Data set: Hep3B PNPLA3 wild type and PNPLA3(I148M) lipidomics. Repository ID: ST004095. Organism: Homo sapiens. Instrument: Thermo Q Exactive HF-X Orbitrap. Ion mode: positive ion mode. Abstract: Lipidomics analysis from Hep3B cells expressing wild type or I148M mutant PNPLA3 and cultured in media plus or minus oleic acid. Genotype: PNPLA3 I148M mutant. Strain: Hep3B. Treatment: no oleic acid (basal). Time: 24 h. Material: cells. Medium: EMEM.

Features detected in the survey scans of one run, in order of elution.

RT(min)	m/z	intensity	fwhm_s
21.37	1032.895	4.3e6	5
21.37	383.330	1.4e6	6
21.37	658.510	1.2e6	223
21.37	600.468	9.7e5	29
21.37	1541.416	6.4e5	8
21.37	645.582	6.1e5	5
21.37	371.315	5.8e5	7
21.37	743.677	5.3e5	9
21.37	384.347	4.9e5	12
21.37	1372.189	4.8e5	7
21.38	1393.250	3.9e6	5
21.38	961.818	3.0e6	7
21.38	974.873	2.5e6	5
21.38	935.803	2.5e6	6
21.38	890.817	2.4e6	5
21.38	939.778	2.1e6	5
21.38	739.575	1.2e6	6
21.38	617.550	1.0e6	5
21.38	927.045	8.1e5	4
21.38	290.269	7.7e5	7
21.38	952.781	7.6e5	5
21.38	1832.667	6.2e5	6
21.38	951.776	6.2e5	5
21.38	279.093	5.4e5	9
21.40	1419.266	2.6e6	4
21.40	862.821	2.0e6	4
21.40	850.784	8.3e5	20
21.40	1619.463	7.3e5	5
21.40	824.769	6.6e5	11
21.40	1573.392	6.0e5	4
21.40	633.581	5.1e5	5
21.41	619.566	4.4e6	6
21.41	942.848	4.2e6	5
21.41	864.799	2.4e6	5
21.41	1593.447	2.2e6	4
21.41	1567.432	1.4e6	6
21.41	747.663	1.3e6	9
21.41	1793.648	1.1e6	4
21.41	271.151	1.1e6	9
21.41	504.041	7.9e5	26
21.41	674.618	6.7e5	11
21.43	948.857	5.9e6	4
21.43	913.762	4.5e6	5
21.43	591.534	4.3e6	5
21.43	1767.633	2.6e6	4
21.43	885.084	1.5e6	5
21.43	707.605	1.2e6	14
21.43	1001.904	7.1e5	12
21.43	876.802	6.8e5	14
21.43	223.204	6.5e5	5
21.44	703.626	6.1e6	257
21.44	836.806	3.4e6	5
21.44	563.539	2.0e6	4
21.44	900.682	1.7e6	5
21.44	1060.927	1.2e6	9
21.44	760.583	1.0e6	26
21.44	886.075	9.4e5	5
21.44	1542.423	7.6e5	8
21.44	1277.187	6.8e5	5
21.44	438.227	5.3e5	7
21.46	1034.910	5.5e6	12
21.46	1741.614	1.9e6	5
21.46	1303.202	1.3e6	9
21.46	1329.220	1.2e6	9
21.46	234.097	8.7e5	24
21.46	226.951	8.1e5	12
21.47	565.519	5.7e6	5
21.47	922.842	5.3e6	4
21.47	887.746	3.9e6	4
21.47	970.878	3.8e6	16
21.47	1265.188	2.8e6	4
21.47	1716.605	2.0e6	4
21.47	967.879	1.9e6	29
21.47	874.329	1.2e6	4
21.47	859.402	1.1e6	4
21.47	1013.849	9.9e5	6
21.47	442.337	4.7e5	11
21.49	963.905	1.5e6	18
21.49	383.367	1.1e6	6
21.49	756.665	1.1e6	4
21.49	1503.399	1.1e6	4
21.49	285.242	7.6e5	25
21.50	654.618	3.9e6	5
21.50	1593.449	3.0e6	5
21.50	810.790	1.5e6	5
21.50	1318.223	1.2e6	4
21.50	384.326	1.0e6	28
21.50	1445.283	8.3e5	4
21.52	996.895	1.9e6	13
21.52	738.760	1.6e6	5
21.52	338.341	1.2e6	20
21.52	801.693	1.1e6	5
21.52	367.285	1.1e6	6
21.52	273.185	9.0e5	19
21.52	680.636	7.5e5	10
21.52	285.258	6.4e5	4
21.52	739.703	5.4e5	18
21.52	221.226	5.4e5	4
21.53	727.638	4.6e6	5
21.53	243.211	4.5e6	5
21.53	765.594	3.9e6	6
21.53	257.226	3.9e6	5
21.53	215.179	3.1e6	5
21.53	259.242	3.1e6	5
21.53	273.257	2.6e6	4
21.53	233.226	1.8e6	5
21.53	203.179	1.7e6	5
21.53	313.289	1.5e6	5
21.53	217.195	1.4e6	5
21.53	219.211	1.3e6	5
21.53	261.258	1.3e6	5
21.53	245.226	1.2e6	5
21.53	371.435	1.1e6	6
21.53	713.655	9.7e5	27
21.53	1096.988	9.3e5	5
21.55	1477.252	3.2e6	5
21.55	287.273	2.9e6	5
21.55	229.195	2.1e6	5
21.55	1407.265	2.0e6	5
21.55	963.834	1.9e6	6
21.55	247.242	1.8e6	5
21.55	201.164	1.4e6	5
21.55	383.330	1.2e6	8
21.55	760.672	8.9e5	21
21.55	205.195	7.4e5	5
21.55	255.210	7.0e5	4
21.55	566.570	5.0e5	14
21.55	327.304	4.9e5	4
21.56	800.690	2.0e6	5
21.56	644.494	8.5e5	222
21.56	246.101	7.8e5	25
21.56	979.806	7.8e5	9
21.58	953.792	4.5e6	5
21.58	631.565	3.2e6	5
21.58	659.597	3.0e6	6
21.58	941.252	1.8e6	4
21.58	974.910	1.7e6	6
21.58	1027.911	1.4e6	37
21.58	1434.281	1.1e6	4
21.58	512.300	7.9e5	18
21.59	988.889	5.2e6	6
21.59	1685.514	2.2e6	6
21.59	1355.234	2.1e6	4
21.59	924.587	1.8e6	4
21.59	1000.902	1.1e6	8
21.59	706.648	9.9e5	4
21.59	512.416	8.5e5	25
21.59	672.526	8.2e5	82
21.59	233.212	7.8e5	4
21.59	688.635	6.9e5	8
21.61	1633.479	3.9e6	4
21.61	1847.695	3.1e6	5
21.61	775.637	1.3e6	4
21.61	661.611	9.1e5	9
21.61	667.661	6.4e5	21
21.62	898.915	3.9e6	6
21.62	914.887	3.8e6	6
21.62	915.902	2.3e6	6
21.62	1827.640	1.3e6	4
21.62	282.279	1.2e6	27
21.62	226.959	1.0e6	5
21.64	948.894	3.8e6	6
21.64	1801.621	3.0e6	4
21.64	603.535	1.5e6	6
21.64	908.960	1.4e6	4
21.64	226.714	1.3e6	5
21.64	1028.915	1.0e6	8
21.64	1874.715	8.9e5	7
21.64	226.965	7.3e5	5
21.65	226.707	1.4e6	6
21.65	352.245	8.7e5	12
21.65	701.583	8.4e5	10
21.65	231.093	7.5e5	5
21.65	271.152	6.9e5	6
21.65	615.487	5.5e5	22
21.66	577.518	5.8e6	5
21.66	665.598	4.1e6	241
21.66	214.468	2.1e6	10
21.66	732.549	9.0e5	24
21.66	679.634	8.2e5	27
21.68	873.239	4.8e6	4
21.68	888.525	4.8e6	4
21.68	922.874	4.6e6	4
21.68	746.657	3.3e6	13
21.68	889.541	3.0e6	4
21.68	700.606	1.6e6	67
21.68	220.455	9.9e5	4
21.68	717.613	9.8e5	24
21.69	901.762	6.8e6	4
21.69	551.503	5.5e6	5
21.69	220.204	1.7e6	4
21.69	220.210	1.4e6	4
21.69	746.563	8.9e5	97
21.71	1010.910	4.8e6	6
21.72	972.894	4.8e6	6
21.72	758.681	4.5e6	4
21.72	383.367	4.1e6	5
21.72	759.680	3.9e6	6
21.72	1338.275	2.9e6	4
21.72	680.634	2.7e6	5
21.72	1531.430	2.0e6	4
21.72	384.370	1.8e6	3
21.72	663.609	1.1e6	9
21.72	1028.915	9.9e5	8
21.74	1316.295	4.3e6	4
21.74	214.471	2.2e6	15
21.74	664.457	2.1e6	32
21.74	1331.230	2.1e6	6
21.74	614.484	1.6e6	226
21.74	369.292	1.3e6	5
21.74	658.651	1.2e6	5
21.74	301.289	1.1e6	5
21.75	1309.250	6.8e6	5
21.75	247.242	6.1e6	7
21.75	674.671	5.1e6	5
21.75	201.164	4.6e6	7
21.75	313.288	4.0e6	7
21.75	327.304	2.2e6	5
21.75	299.273	2.1e6	7
21.75	1951.869	2.0e6	8
21.75	285.257	1.8e6	6
21.75	386.378	1.8e6	5
21.75	255.210	1.7e6	8
21.75	221.226	1.6e6	7
21.75	235.242	1.5e6	6
21.75	372.447	1.3e6	6
21.77	229.195	6.0e6	7
21.77	233.226	5.4e6	6
21.77	273.257	5.2e6	7
21.77	219.211	4.8e6	6
21.77	367.286	4.1e6	6
21.77	217.195	3.7e6	6
21.77	261.257	3.3e6	6
21.77	205.195	2.5e6	5
21.77	219.760	1.9e6	4
21.77	219.649	1.5e6	4
21.77	368.280	1.4e6	6
21.77	219.872	1.3e6	4
21.77	207.211	1.2e6	6
21.77	231.211	1.1e6	6
21.77	302.790	9.7e5	13
21.77	249.257	9.6e5	5
21.79	203.179	4.7e6	7
21.79	371.435	4.3e6	6
21.79	651.607	2.7e6	5
21.79	245.226	2.5e6	6
21.79	218.978	2.0e6	5
21.79	219.089	1.6e6	5
21.79	737.695	1.5e6	5
21.79	271.242	1.4e6	6
21.79	241.195	7.2e5	6
21.79	275.273	6.5e5	6
21.80	1325.191	4.4e6	5
21.80	673.588	3.4e6	6
21.80	1324.181	3.0e6	5
21.80	1352.293	2.8e6	9
21.80	218.866	1.2e6	4
21.80	540.447	1.0e6	222
21.80	689.562	8.9e5	5
21.81	391.284	1.6e6	32
21.81	1005.857	1.1e6	53
21.81	600.468	1.0e6	4
21.81	970.881	5.7e5	4
21.83	1062.942	2.2e6	4
21.83	1950.869	1.7e6	7
21.83	680.480	1.7e6	56
21.83	925.819	1.0e6	4
21.83	998.909	1.0e6	14
21.83	381.352	5.0e5	7
21.84	1300.262	5.5e6	4
21.84	1276.191	2.7e6	4
21.84	1397.282	1.2e6	8
21.84	1334.250	1.1e6	4
21.84	852.800	7.9e5	7
21.84	571.461	5.5e5	129
21.86	1036.925	3.8e6	13
21.86	739.703	8.3e5	13
21.87	1897.744	6.5e6	4
21.87	210.306	3.7e6	4
21.87	210.417	2.8e6	4
21.87	210.194	2.6e6	4
21.87	210.312	1.7e6	4
21.87	369.316	1.6e6	8
21.87	864.838	1.5e6	6
21.87	210.424	1.2e6	4
21.87	210.201	1.1e6	4
21.87	639.582	7.9e5	193
21.87	738.699	6.6e5	4
21.87	367.336	6.0e5	11
21.87	698.645	5.6e5	6
21.89	1272.155	3.7e6	5
21.89	1931.820	2.7e6	6
21.89	993.936	2.7e6	4
21.89	1034.911	2.5e6	9
21.89	512.416	9.4e5	192
21.89	1290.210	7.2e5	6
21.89	286.237	4.9e5	20
21.89	385.374	4.9e5	8
21.89	314.325	4.8e5	71
21.90	729.656	4.4e6	6
21.90	1995.848	2.1e6	4
21.90	899.803	1.5e6	5
21.90	420.332	6.4e5	20
21.90	591.570	6.0e5	6
21.90	665.460	5.7e5	20
21.90	1423.297	4.8e5	7
21.92	1008.895	5.9e6	5
21.92	1475.327	5.2e6	4
21.92	767.609	1.9e6	5
21.92	1376.215	1.6e6	5
21.92	403.233	7.2e5	20
21.93	1037.929	2.9e6	10
21.93	838.821	1.6e6	5
21.93	301.289	1.4e6	10
21.93	1906.803	1.4e6	5
21.93	760.671	1.0e6	15
21.93	681.483	8.6e5	45
21.93	1399.287	8.4e5	12
21.95	991.865	2.2e6	5
21.95	1281.218	1.9e6	5
21.95	1042.935	8.4e5	5
21.95	637.624	7.2e5	36
21.95	688.520	6.5e5	94
21.96	687.630	3.5e6	21
21.96	1016.920	2.9e6	5
21.96	981.823	2.7e6	5
21.96	577.518	1.5e6	5
21.96	1385.282	1.5e6	4
21.96	1002.943	9.4e5	5
21.96	969.663	5.3e5	5
21.96	952.245	4.9e5	5
21.98	668.617	1.9e6	186
21.98	371.367	1.8e6	5
21.98	962.013	1.1e6	4
21.98	659.599	8.0e5	12
21.98	1904.761	6.5e5	5
21.98	1300.190	6.1e5	4
21.98	1001.916	5.7e5	7
21.98	667.662	5.3e5	20
21.98	228.196	4.8e5	140
21.99	1012.924	5.3e6	18
21.99	661.613	3.5e6	7
21.99	1310.252	3.5e6	4
21.99	1335.265	1.9e6	5
21.99	1934.839	1.9e6	4
21.99	656.634	1.8e6	5
21.99	551.503	1.3e6	5
21.99	1278.207	1.2e6	5
21.99	1948.855	1.1e6	4
21.99	1974.869	9.6e5	4
21.99	1326.204	9.1e5	4
21.99	352.246	8.4e5	193
21.99	1301.192	8.1e5	4
21.99	1574.481	7.5e5	8
21.99	1304.222	7.0e5	5
21.99	285.242	6.8e5	71
21.99	1877.741	6.2e5	6
21.99	290.269	5.7e5	192
21.99	1573.480	4.7e5	10
22.01	1959.851	1.4e6	4
22.01	713.655	9.5e5	189
22.01	1033.964	7.2e5	6
22.01	1985.865	6.1e5	4
22.01	246.242	5.8e5	11
22.01	1625.510	5.4e5	4
22.02	1347.266	5.2e6	4
22.02	1411.296	3.2e6	5
22.02	955.808	2.2e6	9
22.02	633.581	1.5e6	6
22.02	755.670	1.0e6	4
22.02	1599.497	1.0e6	4
22.02	926.578	9.9e5	4
22.02	943.293	9.6e5	8
22.02	703.654	8.8e5	23
22.02	989.863	7.9e5	8
22.02	944.310	6.5e5	6
22.02	927.569	6.3e5	8
22.04	1437.312	5.5e6	4
22.04	777.652	4.2e6	5
22.04	990.906	3.8e6	7
22.04	1527.358	3.8e6	4
22.04	605.550	1.5e6	6
22.04	793.626	1.4e6	4
22.04	1425.311	6.5e5	6
22.04	708.665	6.1e5	8
22.04	468.389	5.7e5	192
22.04	339.345	5.0e5	12
22.05	1689.541	1.8e6	7
22.05	1553.373	1.4e6	4
22.05	1715.557	1.1e6	4
22.05	1463.326	9.1e5	4
22.05	1851.728	8.4e5	7
22.05	828.723	7.5e5	4
22.05	383.331	6.8e5	11
22.05	743.677	6.8e5	31
22.05	424.363	4.9e5	191
22.07	761.699	6.6e5	10
22.07	674.619	5.6e5	22
22.07	790.589	4.9e5	56
22.07	386.341	4.8e5	48
